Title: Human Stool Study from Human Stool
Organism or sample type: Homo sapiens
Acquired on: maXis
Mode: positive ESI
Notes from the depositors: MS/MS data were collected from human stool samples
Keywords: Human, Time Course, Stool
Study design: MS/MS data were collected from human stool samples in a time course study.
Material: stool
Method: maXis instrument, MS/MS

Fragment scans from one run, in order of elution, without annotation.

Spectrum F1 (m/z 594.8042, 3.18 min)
>20% | 110.0714	120.0806	129.1016	147.1121	225.0965	235.1067	263.1018	363.6985	589.3292	594.8045

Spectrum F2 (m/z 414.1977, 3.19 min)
>20% | 110.0712	120.0804	157.0599	175.0684	209.1023	223.1531
5-20% | 181.1076	192.0761	195.0847	203.0645

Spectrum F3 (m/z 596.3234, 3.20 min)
>20% | 110.0710	120.0809	129.1028	130.0858	147.1118	217.0963	246.1822	263.1016	264.1066	589.3292

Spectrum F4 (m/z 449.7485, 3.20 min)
>20% | 116.0707	129.1021	143.0811	161.0913	171.0756	173.1274	189.0861	216.1337	270.1447	310.1743

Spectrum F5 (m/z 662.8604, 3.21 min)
>20% | 166.0608	209.1394	220.1063	237.1335	350.2188	451.2654
5-20% | 110.0713	129.1013	251.1489	356.1434

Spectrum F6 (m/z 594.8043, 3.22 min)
>20% | 110.0726	116.0721	120.0802	129.1024	147.1111	207.1095	225.0921	263.0985	589.3214	594.8123

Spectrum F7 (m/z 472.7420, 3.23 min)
>20% | 120.0808	129.1024	162.0905	207.1126	230.1491
5-20% | 144.0804	171.1126	181.0972	208.1149	355.6891

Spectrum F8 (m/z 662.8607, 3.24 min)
>20% | 110.0720	129.0999	157.1309	175.1195	207.1110	209.1368	220.1096	237.1332	350.2185	451.2692

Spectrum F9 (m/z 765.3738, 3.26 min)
>20% | 110.0717	175.1185	181.1078	209.1029	337.1985	365.1936	436.2302	765.3742
5-20% | 408.2354	651.8085

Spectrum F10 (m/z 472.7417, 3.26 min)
>20% | 120.0809	129.1020	162.0912	207.1121	230.1494
5-20% | 144.0803	171.1119	181.0966	208.1149	355.6891

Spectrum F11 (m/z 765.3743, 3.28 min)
>20% | 110.0720	175.1185	181.1075	209.1034	337.1988	365.1921	408.2373	436.2321	651.8107	765.3747

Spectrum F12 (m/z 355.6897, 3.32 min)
>20% | 98.0950	110.0722	136.0739	156.0806	166.0862	214.1039	258.0955	280.1057	311.1335	353.1531

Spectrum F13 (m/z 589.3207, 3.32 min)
>20% | 157.1334	159.0766	185.1262	189.1242	217.0811	286.1744	288.1170	472.2505
5-20% | 187.0690	199.0728

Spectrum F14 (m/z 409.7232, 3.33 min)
>20% | 110.0714	120.0806	129.1018	169.0956	169.1331	187.1074	197.1266	237.1349	294.1783	311.1700

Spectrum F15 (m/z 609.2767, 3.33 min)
>20% | 130.0503	148.0582	157.1313	166.0578	181.1075	209.1016	237.1363	261.1440	280.1371	466.2010

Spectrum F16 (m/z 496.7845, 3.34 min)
>20% | 110.0704	116.0698	129.1013	147.1141	159.1123	187.1050	234.1420	258.1421	270.1453	335.1855

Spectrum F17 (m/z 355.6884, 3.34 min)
>20% | 98.0948	156.0797	166.0898	183.1116	280.1082	285.1128	295.1099	296.1005	297.0902	339.1282

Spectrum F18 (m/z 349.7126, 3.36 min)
>20% | 116.0706	120.0801	144.0794	162.0914	185.1009	207.1115	253.1642	270.1895
5-20% | 211.1502	254.1678

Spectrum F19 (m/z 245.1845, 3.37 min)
>20% | 118.0632	146.1172	147.1166	167.0736	168.0803	170.0975	172.1085	182.0997	228.1006
5-20% | 155.0731

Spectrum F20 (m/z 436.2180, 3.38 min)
>20% | 110.0708	120.0804	169.0955	186.0894	227.1124	231.1105	249.1216
5-20% | 141.1009	199.1078	204.1006

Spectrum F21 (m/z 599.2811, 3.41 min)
>20% | 110.0700	257.1357	285.1299
5-20% | 212.1155	228.1311	355.1718	369.1653	400.1560	441.1946	599.2852

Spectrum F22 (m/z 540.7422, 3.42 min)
>20% | 110.0694	143.1171	156.0752	171.1096	216.0962	227.1117	258.1010	286.1352	287.1340	329.1764

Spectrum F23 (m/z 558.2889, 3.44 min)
>20% | 110.0694	120.0785	129.0996	178.1307	223.1505	230.0719	251.1454
5-20% | 237.1183	279.1642	343.1536

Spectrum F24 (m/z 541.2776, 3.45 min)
>20% | 110.0686	120.0773	143.1157	156.0734	171.1086	216.0936	227.1096	258.1010	286.1337	287.1312

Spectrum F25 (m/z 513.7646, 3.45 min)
>20% | 110.0696	129.1001	136.0754	157.0931	189.1310	284.1175	337.1917	365.1875	387.1491	502.2828

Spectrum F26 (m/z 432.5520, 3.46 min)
>20% | 110.0699	120.0799	215.1350	257.1367	258.0949	275.1211
5-20% | 167.1143	212.1010	247.1258	404.1771

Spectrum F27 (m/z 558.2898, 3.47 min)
>20% | 110.0693	120.0795	129.1013	221.1280	223.1530	251.1456	279.1650	343.1531	366.1778	558.2889

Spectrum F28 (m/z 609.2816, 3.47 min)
>20% | 120.0788	207.1089	235.1037	260.0849	286.1351	332.1156	492.2393
5-20% | 258.1415	303.1630	345.1702

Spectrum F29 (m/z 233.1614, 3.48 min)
>20% | 120.0791
5-20% | 98.0587	103.0537	130.0570	130.0748	148.0765	170.0918	172.0744	172.1102	217.1312

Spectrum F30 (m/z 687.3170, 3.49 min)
>20% | 102.0546	110.0703	148.0591	157.1311	201.0838	261.1416	337.1945	365.1903	521.7302	622.2880

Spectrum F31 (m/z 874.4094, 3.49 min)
>20% | 284.1208	401.2002	402.2025	874.4055
5-20% | 213.0846	286.1353	383.1905	456.2044	474.2176	502.2473

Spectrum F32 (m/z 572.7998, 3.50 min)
>20% | 129.1017	161.0903	169.1316	186.1219	271.1363	294.1768	330.6666	422.2371	545.2700	563.2762

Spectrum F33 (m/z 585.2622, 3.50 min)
>20% | 110.0701	181.1052	192.0748	209.1009	212.1007	219.1296	283.1367	308.1686	538.2208	539.2236

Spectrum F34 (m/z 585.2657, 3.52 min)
>20% | 110.0710	192.0762	209.1015	212.1024	308.1697	538.2245
5-20% | 166.0592	181.1077	283.1394	539.2269

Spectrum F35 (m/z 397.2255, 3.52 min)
>20% | 110.0708	120.0802	129.1015	130.0862	147.1121	171.1108	181.1011	207.1115	209.1017	248.1585

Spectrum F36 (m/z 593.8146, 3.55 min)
>20% | 110.0715	120.0810	129.1023	166.0600	181.1069	192.0757	209.1025	343.1601
5-20% | 136.0869	210.1034

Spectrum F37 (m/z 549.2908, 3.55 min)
>20% | 110.0706	143.1193	178.0850	209.1036	223.1572	258.1430	265.1140	267.1183	286.1405	297.0771

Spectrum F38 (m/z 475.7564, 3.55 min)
>20% | 110.0720	129.1021	132.0795	136.0763	157.1322	159.0740	159.0916	185.1279	304.1613	474.2212

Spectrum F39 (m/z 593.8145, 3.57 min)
>20% | 110.0708	129.1017	136.0845	181.1067	192.0755	209.1012
5-20% | 120.0819	166.0608	237.1231	343.1612

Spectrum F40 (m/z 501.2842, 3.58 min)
>20% | 118.0852	129.1021	183.1446	189.1228	198.0889	258.1064	286.1387	299.2065	414.2319	485.2731

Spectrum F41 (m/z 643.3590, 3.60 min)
>20% | 115.0863	129.1016	143.0800	218.1476	255.1668	256.1640	284.1217	472.2603	516.2732	643.3534

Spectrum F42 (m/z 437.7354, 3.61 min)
>20% | 98.0597	120.0801	129.1018	167.1133	186.1231	215.1381	249.1257	297.1528	312.1914	316.1613

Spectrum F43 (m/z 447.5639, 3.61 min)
>20% | 110.0714	120.0805	129.1012	173.1250	181.0967	215.1072	230.1508	251.1463	306.1417	331.2008

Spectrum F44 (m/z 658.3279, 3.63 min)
>20% | 110.0705	129.1017	130.0640	132.0803	159.0902	175.1166	186.1218	187.0847	230.1280	258.1205

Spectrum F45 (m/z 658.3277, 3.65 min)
>20% | 110.0707	129.1013	132.0795	159.0899	175.1166	187.0857	212.1011	230.1270	283.1378	414.2335

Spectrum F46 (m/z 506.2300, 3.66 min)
>20% | 110.0708	132.1022	164.1166	209.1372	212.1003	237.1319	238.1169	467.1866	468.1903
5-20% | 334.1468

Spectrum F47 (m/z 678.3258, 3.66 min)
>20% | 110.0689	120.0795	156.0123	191.1155	219.1099	260.0852	285.0172	286.1374	327.1627	492.2461

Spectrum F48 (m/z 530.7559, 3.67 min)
>20% | 110.0708	120.0803	183.1115	228.1330	229.1174	235.1052	263.1006	282.1191
5-20% | 195.0868	225.0971

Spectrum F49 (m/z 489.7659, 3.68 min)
>20% | 120.0803	129.1017	183.1092	186.1237	201.1217	221.1264	229.1167	230.0751	237.1223	343.1597

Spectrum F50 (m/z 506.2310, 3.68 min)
>20% | 110.0707	120.0813	132.0989	203.1355	209.1404	210.1452	212.1028	237.1332	352.1609	467.1863

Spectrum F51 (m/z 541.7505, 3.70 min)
>20% | 110.0709	181.1075	192.0752	209.1018	212.1020	238.1177	308.1696	538.2236
5-20% | 166.0598	203.1371

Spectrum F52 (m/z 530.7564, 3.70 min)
>20% | 110.0706	120.0806	156.0106	183.1127	195.0881	229.1141	235.1033	263.1043	285.0207	482.2365

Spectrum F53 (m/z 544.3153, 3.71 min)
>20% | 110.0706	181.1073	192.0756	209.1023	212.1013	238.1180	308.1704	538.2252
5-20% | 132.1014	166.0602

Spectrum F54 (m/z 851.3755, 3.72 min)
>20% | 120.0808	231.0942	320.1203	332.1429	405.2140	433.2063	490.1858	603.2692	621.2829	851.3651

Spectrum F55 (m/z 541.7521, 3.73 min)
>20% | 110.0713	181.1074	192.0757	209.1027	212.1020	238.1181	308.1695	538.2255
5-20% | 132.1013	166.0605

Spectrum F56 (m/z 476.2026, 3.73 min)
>20% | 125.0682	130.0626	136.0751	137.0759	175.1171	283.1039	286.1439	404.2302
5-20% | 196.0958	257.1336

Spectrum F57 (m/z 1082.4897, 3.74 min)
>20% | 209.1033	414.2326	538.2226	669.2634	670.2682	1082.4928
5-20% | 308.1700	309.1769	593.2780	1065.4783

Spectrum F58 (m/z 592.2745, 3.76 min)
>20% | 120.0660	166.0608	181.1056	192.0758	209.1017	212.1027	233.1495	283.1401	308.1711	538.2238

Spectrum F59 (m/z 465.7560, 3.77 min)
>20% | 129.1016	132.0797	141.1014	159.0909	169.0949	170.0597	186.1221	272.1757	355.1768
5-20% | 214.1185

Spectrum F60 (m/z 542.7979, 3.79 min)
>20% | 129.1021	159.1123	182.0801	187.1069	209.1015	216.1332	238.1173	541.2596
5-20% | 270.1448	357.1784

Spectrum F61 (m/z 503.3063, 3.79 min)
>20% | 110.0713	133.0854	136.0753	166.0605	181.1073	192.0788	209.1021	210.1044	435.1981	466.2040

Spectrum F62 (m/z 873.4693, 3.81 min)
>20% | 216.0975	258.1085	286.1402	287.1367	357.1768	371.1920	470.2616	571.3098	756.3885	873.4692

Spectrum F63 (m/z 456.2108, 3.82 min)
>20% | 120.0810	129.0997	138.0901	171.1122	299.1011	300.1052	304.0800	317.1101	317.1539	456.2046

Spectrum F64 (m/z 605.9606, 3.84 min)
>20% | 102.0545	129.1014	132.0799	148.0596	159.0908	186.1234	187.0860	230.1280	258.1210	261.1442

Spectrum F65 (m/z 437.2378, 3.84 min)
>20% | 110.0699	143.1170	159.0746	171.1134	187.0705	242.1109	258.1086	286.1383	329.1802	357.1759

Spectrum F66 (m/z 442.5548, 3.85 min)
>20% | 110.0710	120.0809	129.1014	156.0763	162.0898	207.1115	235.1172	253.1287
5-20% | 144.0801	171.1115

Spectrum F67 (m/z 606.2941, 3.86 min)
>20% | 130.0490	132.0800	136.0758	148.0606	186.1209	187.0822	230.1274	258.1190	261.1471	436.2309

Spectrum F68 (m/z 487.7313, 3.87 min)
>20% | 110.0704	120.0808
5-20% | 103.0537	121.0842	162.0893	207.1112	209.1010	223.1527	251.1491	384.1885

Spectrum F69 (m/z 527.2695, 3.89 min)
>20% | 120.0805	187.1066	209.1025	237.1218	322.1864
5-20% | 110.0706	169.0980	181.1067	192.0763	298.1387

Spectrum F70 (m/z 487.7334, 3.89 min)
>20% | 110.0715	120.0805	207.1117	251.1479	465.2452
5-20% | 162.0916	166.0596	209.1031	223.1527	466.2416

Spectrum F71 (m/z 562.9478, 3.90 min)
>20% | 102.0574	110.0711	129.1021	130.0643	132.0789	132.0992	133.0836	136.0769	159.0869	203.1400

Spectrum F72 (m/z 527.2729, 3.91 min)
>20% | 110.0711	120.0808	187.1071	209.1031	322.1871
5-20% | 169.0965	181.1073	192.0769	210.1051	298.1398

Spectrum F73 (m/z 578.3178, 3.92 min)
>20% | 129.1029	159.0758	159.1139	171.0774	187.1060	216.1342	240.1315	270.1447	310.1765	498.2523

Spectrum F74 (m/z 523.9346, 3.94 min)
>20% | 110.0717	120.0811	235.1180
5-20% | 129.1024	130.0860	147.1119	166.0605	207.1223	209.1006	257.1412

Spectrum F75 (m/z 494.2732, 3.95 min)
>20% | 110.0708	120.0802	132.0813	187.1085	206.0998	209.1048	219.1354	251.1214	279.1147	339.1146

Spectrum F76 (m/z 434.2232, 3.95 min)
>20% | 110.0716	120.0807	129.1045	159.0942	164.0697	173.1252	187.0715	209.1037	249.1219	300.1627

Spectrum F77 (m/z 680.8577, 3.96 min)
>20% | 209.1031	227.1141	322.1875
5-20% | 110.0720	166.0602	181.1076	192.0762	210.1048	298.1404	494.2727

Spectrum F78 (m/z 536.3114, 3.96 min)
>20% | 120.0815	159.0766	205.1189	233.1655	261.1604
5-20% | 207.1137	234.1695	258.1451	262.1623	332.1980

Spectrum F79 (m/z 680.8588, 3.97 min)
>20% | 192.0762	209.1033	227.1150	322.1873
5-20% | 110.0717	166.0627	181.1075	210.1072	298.1391	494.2775

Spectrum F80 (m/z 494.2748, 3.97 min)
>20% | 120.0816	129.1022	159.0907	180.1014	183.1119	186.1220	187.1094	206.1016	227.1044	251.1204

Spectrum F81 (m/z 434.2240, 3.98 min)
>20% | 110.0726	120.0821	136.0889	141.1040	166.0597	181.1115	185.1631	192.0762	209.1036	215.1401

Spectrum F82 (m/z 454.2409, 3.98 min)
>20% | 110.0714	120.0817	141.1016	166.0605	169.0972	181.1086	192.0769	209.1037	227.1146	322.1895

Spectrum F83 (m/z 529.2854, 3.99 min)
>20% | 120.0812	129.1021	201.1231	230.1495
5-20% | 171.1134	173.1283	181.0979	182.0807	212.1393	237.1230

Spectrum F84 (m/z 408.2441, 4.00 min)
>20% | 103.0538	110.0712	120.0814	129.1032	136.0774	141.1010	159.0919	166.0575	171.1503	186.1225

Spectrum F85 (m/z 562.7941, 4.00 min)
>20% | 110.0717	120.0803	187.1076	280.1415
5-20% | 169.0975	209.0992	262.1278	281.1463	365.2250	393.2271

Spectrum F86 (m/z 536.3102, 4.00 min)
>20% | 110.0714	120.0808	159.0762	205.1190	207.1142	231.0971	233.1650	261.1606	262.1632	391.1470

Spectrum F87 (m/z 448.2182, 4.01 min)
>20% | 110.0720	120.0816	130.0504	235.1182
5-20% | 166.0610	195.0882	245.0931	257.1398	285.1351	400.1648

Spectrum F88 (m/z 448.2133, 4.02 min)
>20% | 110.0720	120.0810	130.0500	235.1180
5-20% | 166.0607	207.1237	225.0977	257.1392	285.1347	400.1626

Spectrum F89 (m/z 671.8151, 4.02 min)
>20% | 110.0716	120.0806	147.0748	235.1180	382.1872	549.7548	550.2526
5-20% | 166.0600	218.1120	441.1982

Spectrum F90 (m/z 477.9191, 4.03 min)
>20% | 110.0712	120.0810	169.0968	227.1131	262.1300	280.1405	393.2251
5-20% | 141.1021	209.1025	223.1542

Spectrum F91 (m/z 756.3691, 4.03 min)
>20% | 110.0715	209.1035	266.1233	756.3718
5-20% | 102.0545	136.0753	382.2052	720.8494	742.3740	747.8654

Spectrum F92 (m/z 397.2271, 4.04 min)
>20% | 120.0803	129.1022	173.1282	209.0913	226.1179	244.1281
5-20% | 233.1639	304.1650	373.1856	391.1964

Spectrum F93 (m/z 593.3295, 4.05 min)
>20% | 129.1031	133.0883	136.0744	173.1256	185.1667	213.1589	214.1623	244.1255	312.2319	320.1269

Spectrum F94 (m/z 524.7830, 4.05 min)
>20% | 136.0750	159.0910	171.1483	175.1179	199.1425	256.1414	284.1375	344.1813	404.2229
5-20% | 230.1120

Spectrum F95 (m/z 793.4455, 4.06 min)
>20% | 129.1014	173.1275	226.1187	244.1283	444.2429	573.3043	591.3126	592.3159	704.3970	793.4460

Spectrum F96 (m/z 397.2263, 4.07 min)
>20% | 120.0808	129.1017	173.1275	209.0908	226.1175	244.1274
5-20% | 184.1064	233.1633	373.1844	391.1967

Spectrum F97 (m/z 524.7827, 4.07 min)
>20% | 110.0708	120.0804	136.0751	171.1485	191.1166
5-20% | 159.0907	199.1427	209.1019	256.1418	384.1866

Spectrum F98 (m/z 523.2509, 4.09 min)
>20% | 110.0702	120.0803	136.0750	171.1479	191.1161	209.1027	384.1877
5-20% | 199.1414	251.1451	260.0901

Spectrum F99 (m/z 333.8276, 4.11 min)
>20% | 103.0544	110.0713	120.0810	156.0760
5-20% | 162.1026	207.1232	225.0952	235.1171	243.1080	257.1396

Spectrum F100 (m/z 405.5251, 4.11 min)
>20% | 103.0546	110.0711	120.0803	156.0763	235.1160
5-20% | 180.1052	206.0790	224.0911	257.1398	400.1548
